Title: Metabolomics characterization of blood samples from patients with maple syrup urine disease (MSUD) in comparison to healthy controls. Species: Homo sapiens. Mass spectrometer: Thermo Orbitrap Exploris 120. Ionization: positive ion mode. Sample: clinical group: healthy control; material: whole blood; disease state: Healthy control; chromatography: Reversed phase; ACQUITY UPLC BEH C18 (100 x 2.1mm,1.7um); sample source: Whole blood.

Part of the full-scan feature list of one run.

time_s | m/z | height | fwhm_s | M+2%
28 | 714.7462 | 1.4e6 | 1 | -
28 | 730.7205 | 1.3e6 | 1 | -
28 | 798.7080 | 1.1e6 | 1 | -
28 | 580.7691 | 1.1e6 | 1 | -
28 | 528.7555 | 1.0e6 | 1 | -
28 | 698.7723 | 9.7e5 | 1 | -
28 | 310.9128 | 9.3e5 | 2 | -
28 | 458.7700 | 9.3e5 | 2 | -
28 | 746.6950 | 9.2e5 | 1 | -
28 | 614.8107 | 8.5e5 | 1 | -
28 | 678.7067 | 8.1e5 | 1 | -
28 | 664.7303 | 7.6e5 | 1 | -
28 | 209.0089 | 7.6e5 | 3 | -
28 | 596.7431 | 7.5e5 | 1 | -
28 | 782.7337 | 7.4e5 | 1 | -
28 | 814.6819 | 7.1e5 | 1 | -
28 | 564.7948 | 6.8e5 | 2 | -
28 | 530.8493 | 6.8e5 | 1 | -
28 | 542.7313 | 6.4e5 | 1 | -
28 | 158.9641 | 6.1e5 | 3 | -
28 | 374.8086 | 6.0e5 | 2 | -
28 | 766.7595 | 5.8e5 | 1 | -
28 | 716.7440 | 5.0e5 | 1 | -
28 | 850.7206 | 4.8e5 | 1 | -
28 | 446.8877 | 4.8e5 | 2 | -
28 | 278.8695 | 4.7e5 | 2 | -
28 | 882.6693 | 4.6e5 | 1 | -
28 | 682.7983 | 4.2e5 | 1 | -
28 | 816.6803 | 4.2e5 | 1 | -
28 | 748.6921 | 4.2e5 | 1 | -
28 | 610.7187 | 4.1e5 | 1 | -
28 | 460.7680 | 4.0e5 | 1 | -
28 | 548.8208 | 3.9e5 | 1 | -
28 | 866.6954 | 3.9e5 | 1 | -
28 | 84.9113 | 3.8e5 | 4 | -
28 | 800.7060 | 3.8e5 | 1 | -
28 | 544.7296 | 3.5e5 | 1 | -
28 | 680.7074 | 3.2e5 | 2 | -
28 | 884.6675 | 2.8e5 | 1 | -
28 | 868.6930 | 2.6e5 | 1 | -
